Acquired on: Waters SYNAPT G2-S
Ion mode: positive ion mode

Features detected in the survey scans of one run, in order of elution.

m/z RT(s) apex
149.096 406 3.2e3
121.101 406 3.0e3
451.192 406 1.8e3
358.258 409 8.9e4
355.171 409 1.9e4
357.277 409 9.2e3
219.174 409 5.7e3
391.136 409 3.1e3
355.261 409 2.7e3
165.091 409 2.2e3
412.282 409 1.6e3
495.220 409 1.1e3
533.270 409 1.0e3
257.226 414 5.5e4
316.247 414 1.8e4
441.207 414 3.7e3
161.133 414 3.2e3
413.178 414 3.0e3
175.148 414 2.4e3
382.255 414 2.0e3
147.117 414 1.8e3
137.132 414 1.6e3
189.164 414 1.4e3
209.117 417 4.7e4
467.150 417 3.2e4
251.127 417 1.6e4
261.109 417 4.1e3
255.210 422 4.1e4
489.243 422 2.5e4
431.241 422 1.8e4
273.220 422 1.4e4
437.213 422 1.0e4
341.247 422 9.1e3
340.246 422 6.6e3
203.179 422 5.0e3
221.190 422 3.9e3
215.179 422 3.1e3
449.251 422 3.0e3
199.147 422 2.1e3
145.102 422 1.8e3
173.132 422 1.6e3
329.250 425 1.2e3
414.298 429 2.3e4
513.265 433 2.6e3
373.272 433 1.9e3
279.231 433 1.2e3
357.277 437 5.8e3
342.262 437 4.9e3
533.307 437 1.6e3
271.186 442 1.3e3
288.288 445 2.3e4
416.314 445 6.8e3
203.179 445 1.7e3
245.078 450 1.5e3
350.253 464 1.0e3
239.161 473 2.2e3
143.959 473 1.1e3
100.957 484 2.4e3
359.239 491 2.0e3
100.510 492 1.4e3
332.330 495 1.2e4
115.964 495 1.7e3
200.201 499 1.0e3
139.988 506 4.1e3
141.983 514 1.7e3
365.134 517 9.2e3
623.376 521 3.2e3
149.023 521 1.1e3
724.953 526 4.0e3
535.326 526 3.3e3
722.475 526 3.1e3
813.003 526 2.0e3
551.319 526 1.1e3
681.427 529 5.4e3
678.448 529 5.1e3
634.419 529 4.0e3
667.402 529 1.7e3
705.415 529 1.1e3
771.484 537 2.5e3
678.474 542 2.7e3
283.224 542 2.2e3
375.250 545 2.1e3
133.063 553 1.4e3
297.239 557 3.9e3
341.265 562 4.8e3
385.291 562 2.9e3
443.332 562 2.1e3
429.315 562 1.1e3
311.255 570 2.6e4
355.281 573 1.1e4
256.262 573 7.4e3
327.228 573 2.0e3
371.254 573 1.5e3
399.306 577 2.3e3
487.358 577 1.8e3
337.234 577 1.4e3
144.102 581 2.6e3
282.279 581 1.2e3
282.221 585 1.6e3
270.279 585 1.3e3
